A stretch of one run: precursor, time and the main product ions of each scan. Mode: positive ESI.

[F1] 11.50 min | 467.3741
467.3694=100

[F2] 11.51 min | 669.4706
115.1091=5
173.1515=8
669.4675=100

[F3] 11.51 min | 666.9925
173.1530=100
231.1922=48
445.3185=42

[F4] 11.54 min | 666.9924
173.1541=100

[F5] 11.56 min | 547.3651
171.1338=4
427.3391=100
428.3425=25
429.3506=6

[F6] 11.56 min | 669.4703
115.1117=5
173.1523=7
231.1953=7
669.4635=100

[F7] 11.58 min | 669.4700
173.1536=9
231.1949=5
387.2712=5
669.4633=100

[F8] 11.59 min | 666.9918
173.1538=100
175.1309=72

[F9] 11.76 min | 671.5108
199.1639=7
669.4613=6
669.9556=6
671.5057=100

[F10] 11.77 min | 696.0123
173.1537=100
231.1977=68
243.1748=36

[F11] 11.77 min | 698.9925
173.1533=11
231.1935=8
485.3374=6
698.9888=100

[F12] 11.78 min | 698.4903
115.1116=4
173.1520=6
371.2386=4
698.4881=100

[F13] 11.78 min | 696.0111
115.1115=30
173.1534=100
429.2838=40

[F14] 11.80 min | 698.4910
115.1085=5
173.1544=5
698.4870=100

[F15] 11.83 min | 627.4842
625.4170=3
627.4804=100

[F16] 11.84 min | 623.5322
171.1367=87
172.1390=14
185.1521=12
199.1680=100
200.1725=13

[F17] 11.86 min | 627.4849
627.4798=100

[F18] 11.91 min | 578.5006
171.1367=89
172.1399=15
173.1379=3
185.1499=3
199.1676=100
200.1711=18

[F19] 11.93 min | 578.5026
171.1370=100
172.1387=12
177.1137=3
185.1545=12
199.1679=99
200.1720=8
239.1461=3

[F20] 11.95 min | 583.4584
171.1381=1
172.1394=1
581.9070=1
583.4561=100

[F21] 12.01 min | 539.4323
537.5850=1
539.4303=100

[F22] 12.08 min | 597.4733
595.4498=5
597.4704=100

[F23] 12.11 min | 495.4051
311.2942=30
312.2967=6
495.4038=100

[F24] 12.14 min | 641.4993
641.4978=100

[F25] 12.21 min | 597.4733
199.1666=2
597.4677=100

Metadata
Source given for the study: Homo sapiens
Mass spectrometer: maXis
Preparation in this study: Dust extracts analysed by reversed-phase LC on a Bruker maXis QTOF, positive mode data-dependent MS/MS, m/z 50-2000, 16 min gradient.
Material: child mattress dust
Study: Mattress Dust
Tags: asthma
Accession: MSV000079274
